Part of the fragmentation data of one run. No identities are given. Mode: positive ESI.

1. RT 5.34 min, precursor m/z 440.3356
mz  Int.
81.072  13
85.027  23
109.100  11
145.047  14
170.988  13
177.139  11
240.094  11
244.957  12
328.942  13
390.225  10
393.825  10
407.843  15
415.179  11
440.337  100

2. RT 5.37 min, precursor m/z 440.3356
mz  Int.
85.030  8
111.069  6
111.117  6
123.115  7
132.085  6
144.099  6
145.045  7
205.117  6
277.141  8
323.368  7
389.156  7
424.738  5
438.327  12
440.339  100

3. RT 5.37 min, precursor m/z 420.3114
mz  Int.
120.091  14
186.135  12
206.088  17
243.060  19
255.144  17
261.053  23
291.148  21
353.130  15
376.996  13
377.704  14
384.831  16
396.097  16
409.188  18
420.310  100

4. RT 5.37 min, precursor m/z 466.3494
mz  Int.
87.032  23
115.069  22
125.096  23
181.169  23
184.181  25
377.882  22
383.871  27
398.423  23
398.873  27
407.285  23
432.832  23
439.955  22
464.335  23
466.355  100

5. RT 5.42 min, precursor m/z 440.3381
mz  Int.
85.027  37
95.086  33
126.078  25
145.050  26
146.873  22
219.103  34
295.058  24
305.107  21
313.114  24
317.105  22
424.252  24
437.963  25
438.288  35
440.334  100

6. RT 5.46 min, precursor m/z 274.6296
mz  Int.
98.979  42
107.996  31
123.113  36
147.115  48
149.107  27
172.976  61
173.982  29
175.148  41
190.989  55
209.000  44
232.992  39
251.006  45
257.226  100
258.230  36

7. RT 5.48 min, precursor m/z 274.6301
mz  Int.
107.083  32
135.047  27
149.136  33
159.116  24
172.978  37
175.147  33
190.986  62
201.165  42
208.997  32
232.997  100
251.003  44
252.005  24
257.224  73
272.129  27

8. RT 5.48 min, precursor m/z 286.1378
mz  Int.
93.068  63
161.130  50
172.976  38
175.148  50
190.986  97
208.995  72
232.997  55
251.005  55
257.224  100
258.227  42
263.122  37
269.016  45
274.024  37
275.138  56

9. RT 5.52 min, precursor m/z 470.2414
mz  Int.
107.079  41
119.080  40
133.101  38
141.100  42
157.013  40
171.898  37
177.036  43
199.019  100
208.956  36
257.224  57
417.833  58
423.043  49
452.709  53
453.515  56

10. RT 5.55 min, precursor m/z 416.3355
mz  Int.
89.061  17
103.036  18
115.077  19
119.085  18
227.125  20
247.090  18
279.032  18
325.238  26
333.336  19
393.148  17
396.353  25
414.160  23
414.355  17
416.339  100

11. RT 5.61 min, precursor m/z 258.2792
mz  Int.
95.085  100
112.116  90
135.082  84
163.008  81
167.073  94
172.070  71
173.161  71
221.927  97
228.114  71
240.140  65
240.261  32
241.262  74
243.961  100

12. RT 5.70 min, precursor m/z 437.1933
mz  Int.
136.116  38
139.040  22
158.088  28
255.230  25
322.208  23
366.806  28
378.857  28
396.866  33
397.155  25
417.166  37
420.222  20
426.495  26
431.205  28
437.190  100

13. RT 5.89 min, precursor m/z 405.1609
mz  Int.
118.003  22
163.010  29
231.138  24
297.079  22
303.162  34
327.055  22
349.125  26
354.174  26
361.376  33
369.142  71
385.163  21
387.147  56
395.727  27
405.161  100

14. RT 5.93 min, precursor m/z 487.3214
mz  Int.
91.057  15
109.119  18
129.088  16
143.104  14
162.020  35
201.163  13
258.149  12
261.249  15
291.263  30
315.879  12
358.323  13
394.283  25
484.489  13
487.318  100

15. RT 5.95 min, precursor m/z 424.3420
mz  Int.
86.031  6
97.065  6
125.127  5
133.108  5
151.108  5
194.161  5
203.176  8
273.993  6
351.140  8
369.137  13
387.157  8
388.164  7
405.158  17
424.343  100

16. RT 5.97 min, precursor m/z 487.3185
mz  Int.
126.078  28
137.133  28
162.022  50
249.252  26
291.264  48
324.268  43
350.260  27
366.290  33
367.264  32
377.251  26
403.210  28
433.685  27
470.292  46
487.318  100

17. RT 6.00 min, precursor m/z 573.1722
mz  Int.
89.063  9
189.127  11
233.077  15
246.859  12
285.218  9
351.876  9
398.172  8
409.155  11
451.100  10
526.277  9
552.280  11
556.101  9
565.315  10
573.174  100

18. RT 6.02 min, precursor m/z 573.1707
mz  Int.
95.083  10
111.043  10
153.156  10
163.112  10
205.160  11
211.098  12
233.086  11
253.179  10
285.120  14
348.192  10
520.728  10
535.340  10
546.772  10
573.171  100

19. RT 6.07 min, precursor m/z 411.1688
mz  Int.
142.086  52
153.085  51
241.141  67
243.170  70
251.235  54
261.167  70
313.218  64
331.209  100
347.144  49
348.652  48
349.222  60
360.211  48
409.277  49
411.172  100

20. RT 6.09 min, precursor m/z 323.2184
mz  Int.
183.034  17
264.199  9
267.150  14
277.077  13
303.106  14
321.236  11
323.218  100

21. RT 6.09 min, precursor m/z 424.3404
mz  Int.
85.028  28
113.962  27
129.076  28
173.164  26
248.253  26
265.217  27
277.004  27
322.309  100
323.334  35
339.044  28
387.154  40
405.158  93
406.167  33
424.340  52

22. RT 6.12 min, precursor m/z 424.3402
mz  Int.
102.092  22
209.040  18
282.986  16
322.313  70
323.311  22
336.168  25
362.028  21
365.260  18
373.227  19
406.384  20
407.192  18
408.129  27
409.905  22
424.341  100

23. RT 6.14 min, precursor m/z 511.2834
mz  Int.
88.025  19
116.017  22
119.090  23
213.129  23
215.072  25
231.023  18
237.095  18
239.130  17
281.233  19
369.290  20
432.948  20
502.438  20
507.795  27
511.291  100

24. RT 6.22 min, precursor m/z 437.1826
mz  Int.
133.089  19
226.148  17
240.982  19
282.965  17
288.175  17
365.144  36
365.233  25
385.147  32
400.189  20
401.169  32
402.158  17
419.176  100
420.176  25
421.267  16

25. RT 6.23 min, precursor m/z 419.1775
mz  Int.
111.117  52
121.086  54
167.117  50
199.095  46
200.951  52
252.007  66
269.110  52
332.171  58
341.265  100
365.147  86
401.167  88
404.103  66
404.199  60
419.175  96

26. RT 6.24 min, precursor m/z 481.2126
mz  Int.
98.103  22
193.085  24
217.048  20
225.155  18
226.154  20
236.206  20
243.160  19
261.171  33
305.196  27
455.196  20
465.167  18
479.306  31
479.396  25
481.213  100

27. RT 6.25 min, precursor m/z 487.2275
mz  Int.
116.073  30
133.085  17
159.116  18
245.069  16
257.254  18
277.167  18
319.127  18
325.120  22
367.273  18
387.260  18
399.385  22
407.331  33
469.377  16
487.229  100

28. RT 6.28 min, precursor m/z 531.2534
mz  Int.
189.162  8
195.055  8
233.235  8
243.165  9
249.148  10
349.188  10
355.067  8
411.310  11
427.314  10
451.304  11
507.498  10
512.323  9
529.364  11
531.255  100

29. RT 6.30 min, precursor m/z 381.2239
mz  Int.
95.087  20
109.111  28
153.058  16
162.112  24
220.128  20
251.107  16
263.081  18
269.094  16
297.691  16
335.089  15
338.022  22
345.196  16
379.226  28
381.225  100

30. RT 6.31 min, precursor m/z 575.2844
mz  Int.
195.117  14
225.074  12
260.130  13
327.257  11
407.276  11
410.292  14
419.010  12
429.317  13
450.979  13
455.324  14
538.514  13
541.281  14
573.333  21
575.285  100

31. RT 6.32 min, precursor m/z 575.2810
mz  Int.
349.171  10
356.138  10
393.324  11
470.155  15
495.329  16
496.363  10
496.887  13
532.938  10
546.689  11
557.329  11
564.252  13
573.298  12
573.405  10
575.284  100

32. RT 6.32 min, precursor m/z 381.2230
mz  Int.
95.086  24
99.083  21
182.020  27
263.165  19
263.201  18
293.099  21
328.134  19
339.148  18
344.705  30
345.160  21
352.173  24
353.029  21
362.878  21
381.228  100

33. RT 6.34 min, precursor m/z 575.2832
mz  Int.
139.081  7
151.116  7
175.117  9
200.106  8
239.087  7
382.230  7
453.241  7
455.336  9
470.328  9
525.786  7
556.285  7
573.218  8
573.357  18
575.285  100

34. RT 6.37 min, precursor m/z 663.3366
mz  Int.
107.088  14
184.078  14
225.077  11
277.213  12
291.232  11
325.131  14
339.128  15
359.867  12
362.653  11
543.362  11
543.394  19
559.049  16
595.805  11
663.336  100

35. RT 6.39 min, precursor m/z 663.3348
mz  Int.
239.169  9
287.188  9
297.186  8
328.230  8
352.949  9
403.282  8
478.324  11
482.177  9
501.334  7
520.245  9
541.660  8
543.387  13
653.838  9
663.336  100

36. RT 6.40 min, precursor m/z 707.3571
mz  Int.
95.085  25
109.077  23
199.151  17
217.143  17
377.691  17
382.279  19
435.998  18
475.180  17
503.320  17
587.402  35
588.432  17
633.788  19
637.765  17
707.362  100

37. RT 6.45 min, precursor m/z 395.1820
mz  Int.
140.069  16
161.021  22
263.097  23
309.282  26
311.271  24
343.695  27
355.870  21
367.887  29
381.031  28
381.179  22
388.205  19
393.228  22
393.307  17
395.180  100

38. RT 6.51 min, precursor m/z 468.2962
mz  Int.
89.058  17
101.069  16
130.050  55
213.221  16
257.251  30
262.122  16
263.194  19
311.699  17
334.189  17
407.180  16
431.780  19
457.822  18
465.786  30
468.297  100

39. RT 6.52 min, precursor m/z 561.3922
mz  Int.
110.095  12
133.092  9
178.137  10
245.890  8
249.186  10
285.161  8
293.183  9
312.329  10
361.831  7
381.856  8
395.189  9
496.544  12
509.789  8
561.395  100

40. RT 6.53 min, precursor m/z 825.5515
mz  Int.
115.077  3
304.158  3
369.217  3
425.200  3
517.271  3
522.579  3
561.279  3
599.243  3
609.082  3
609.416  3
623.324  3
741.367  4
823.498  4
825.552  100

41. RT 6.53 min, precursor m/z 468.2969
mz  Int.
93.071  31
119.087  27
123.113  26
177.107  31
207.175  31
278.215  22
283.177  41
284.169  24
301.272  28
371.225  23
418.215  26
465.795  24
466.319  24
468.298  100

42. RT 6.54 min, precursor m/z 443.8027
mz  Int.
133.085  56
144.080  47
165.018  56
210.118  69
229.093  60
259.119  56
276.150  56
284.179  55
287.143  47
307.676  100
333.206  49
351.216  58
376.195  53
441.375  71

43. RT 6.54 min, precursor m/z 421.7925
mz  Int.
95.083  71
103.044  61
111.108  54
123.060  51
130.050  81
232.129  70
237.187  47
277.249  100
284.142  63
314.165  49
405.188  58
413.281  70
413.780  83
420.276  53

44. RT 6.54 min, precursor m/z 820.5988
mz  Int.
99.118  26
133.064  25
171.011  18
178.131  20
180.130  23
199.115  18
247.165  18
514.141  18
539.327  21
804.324  25
804.599  22
817.506  21
818.505  21
820.599  100

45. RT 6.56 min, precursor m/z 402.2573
mz  Int.
89.044  13
89.059  18
161.134  12
195.119  12
283.180  15
290.132  18
308.144  15
313.202  22
333.228  13
335.278  16
347.208  12
360.264  15
400.747  13
402.256  100

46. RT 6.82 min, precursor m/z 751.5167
mz  Int.
89.059  20
97.098  25
189.110  18
335.274  20
404.107  22
465.309  20
500.372  17
547.321  20
583.259  21
615.355  24
692.735  18
710.904  23
724.450  19
751.518  100

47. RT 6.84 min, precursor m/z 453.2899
mz  Int.
87.045  27
129.063  31
133.084  30
163.148  29
177.162  26
232.078  30
248.118  29
286.097  25
316.170  31
351.866  39
415.187  70
433.195  71
451.207  25
453.296  100

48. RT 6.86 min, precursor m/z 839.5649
mz  Int.
166.120  5
268.021  9
333.211  5
359.215  5
429.252  4
563.406  5
602.300  5
663.551  5
720.667  5
761.359  5
791.467  6
801.612  5
835.630  9
839.573  100

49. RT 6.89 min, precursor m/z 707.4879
mz  Int.
193.119  5
245.063  2
255.138  3
276.813  2
372.262  3
421.224  3
472.511  2
503.295  2
661.868  3
687.975  2
703.534  2
705.458  3
705.514  4
707.491  100

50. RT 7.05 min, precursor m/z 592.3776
mz  Int.
133.086  20
183.112  12
211.121  14
242.287  15
283.073  12
285.279  12
308.225  12
328.259  14
398.852  14
483.785  12
581.390  13
584.400  16
590.355  13
592.381  100

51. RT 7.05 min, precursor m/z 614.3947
mz  Int.
131.032  19
175.069  19
189.091  21
221.133  25
262.116  21
377.216  23
422.233  24
471.295  19
497.210  21
545.139  20
570.375  24
585.802  21
612.427  25
614.390  100

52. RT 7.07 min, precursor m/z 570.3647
mz  Int.
89.058  11
133.088  14
144.085  10
168.161  9
177.113  8
197.225  9
198.228  9
285.282  9
306.897  8
320.940  11
327.152  10
559.353  11
567.885  14
570.365  100

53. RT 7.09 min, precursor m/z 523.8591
mz  Int.
89.057  41
125.052  41
133.089  41
141.167  85
177.114  100
181.059  52
195.122  45
209.150  47
286.282  47
457.332  59
480.558  48
500.480  45
501.086  49
515.351  49

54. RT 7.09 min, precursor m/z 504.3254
mz  Int.
91.055  12
121.064  10
133.087  18
136.088  10
213.088  12
320.876  12
435.130  10
479.171  10
494.368  14
501.356  12
501.835  12
502.340  10
502.378  21
504.329  100

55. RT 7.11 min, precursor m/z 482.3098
mz  Int.
89.060  14
91.063  11
125.137  11
133.085  22
297.730  12
330.244  12
333.191  16
373.709  11
374.225  12
404.232  12
462.779  12
466.191  11
479.819  11
482.316  100

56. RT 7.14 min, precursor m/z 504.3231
mz  Int.
89.058  14
179.007  15
235.182  19
283.174  15
285.279  21
397.708  15
433.284  15
493.832  15
494.341  14
501.383  16
501.844  19
502.299  16
502.348  14
504.327  100

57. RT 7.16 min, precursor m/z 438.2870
mz  Int.
127.151  6
133.088  9
135.091  6
189.165  7
217.110  7
240.162  6
332.161  6
340.223  5
399.254  7
427.295  6
428.295  6
435.783  6
436.777  7
438.290  100

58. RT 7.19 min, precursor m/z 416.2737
mz  Int.
107.108  14
125.063  23
126.132  13
184.121  14
199.126  25
247.244  13
347.178  15
356.727  13
396.422  13
413.781  14
414.121  16
414.257  22
414.326  25
416.273  100

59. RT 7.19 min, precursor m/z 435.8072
mz  Int.
95.085  52
111.117  81
121.062  67
152.057  79
196.125  62
207.072  58
227.735  58
241.250  100
347.108  62
377.208  58
389.328  73
405.048  52
418.313  52
435.803  56

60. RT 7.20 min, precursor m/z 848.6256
mz  Int.
131.069  24
133.086  18
175.092  18
277.097  16
315.183  19
329.249  19
442.250  16
492.443  17
563.262  17
721.499  17
749.409  17
808.003  17
846.586  17
848.631  100

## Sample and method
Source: Homo sapiens
Acquired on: maXis
Study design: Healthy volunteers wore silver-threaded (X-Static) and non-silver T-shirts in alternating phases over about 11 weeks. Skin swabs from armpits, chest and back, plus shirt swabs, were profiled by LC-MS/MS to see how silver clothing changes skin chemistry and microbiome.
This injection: time: Week 7; method: reverse phase C18, positive ESI, Maxis Impact II; material: skin swab, armpit; clinical group: healthy
Project: Lululemon clothes study
Repository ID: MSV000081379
